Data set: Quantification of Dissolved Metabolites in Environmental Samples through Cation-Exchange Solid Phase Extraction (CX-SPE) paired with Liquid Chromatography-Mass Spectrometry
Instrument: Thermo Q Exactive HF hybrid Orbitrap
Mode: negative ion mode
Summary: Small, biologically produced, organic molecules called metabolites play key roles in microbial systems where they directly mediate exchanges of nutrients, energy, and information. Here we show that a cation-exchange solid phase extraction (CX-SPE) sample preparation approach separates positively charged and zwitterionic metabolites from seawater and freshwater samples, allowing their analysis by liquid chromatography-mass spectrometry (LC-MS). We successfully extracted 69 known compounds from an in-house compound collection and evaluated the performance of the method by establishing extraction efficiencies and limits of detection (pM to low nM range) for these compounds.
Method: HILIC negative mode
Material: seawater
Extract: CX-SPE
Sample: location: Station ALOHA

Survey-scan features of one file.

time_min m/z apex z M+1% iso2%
1.61 283.639 3.1e5 - - -
1.61 301.018 3.1e5 - - -
1.61 329.013 2.9e5 - - -
1.61 92.049 2.0e5 - - -
1.61 207.030 1.8e5 - - -
1.61 201.092 1.8e5 - - -
1.61 291.124 1.8e5 - - -
1.61 63.961 1.6e5 - - -
1.61 201.149 1.6e5 - - -
1.61 201.128 1.4e5 - - -
1.61 200.094 1.3e5 - - -
1.61 333.135 1.3e5 - - -
1.61 303.088 1.2e5 - - -
1.61 345.172 1.1e5 - - -
1.61 213.128 8.5e4 - - -
1.62 211.280 3.7e5 - - -
1.62 223.076 3.0e5 - - -
1.62 263.093 2.9e5 - - -
1.62 336.328 2.8e5 - - -
1.62 235.098 2.8e5 - - -
1.62 283.629 2.3e5 - - -
1.62 84.008 1.9e5 - - -
1.62 135.035 1.7e5 - - -
1.62 211.067 1.7e5 - - -
1.62 282.098 1.2e5 - - -
1.62 343.119 1.2e5 - - -
1.62 305.104 1.2e5 - - -
1.62 243.049 9.7e4 - - -
1.62 293.084 9.4e4 - - -
1.62 291.088 9.3e4 - - -
1.64 223.113 3.6e5 - - -
1.64 219.102 3.4e5 - - -
1.64 199.134 3.0e5 - - -
1.64 314.068 3.0e5 - - -
1.64 241.087 2.8e5 - - -
1.64 249.113 2.7e5 - - -
1.64 108.021 2.6e5 - - -
1.64 121.065 2.5e5 - - -
1.64 116.933 2.4e5 - - -
1.64 179.053 2.3e5 - - -
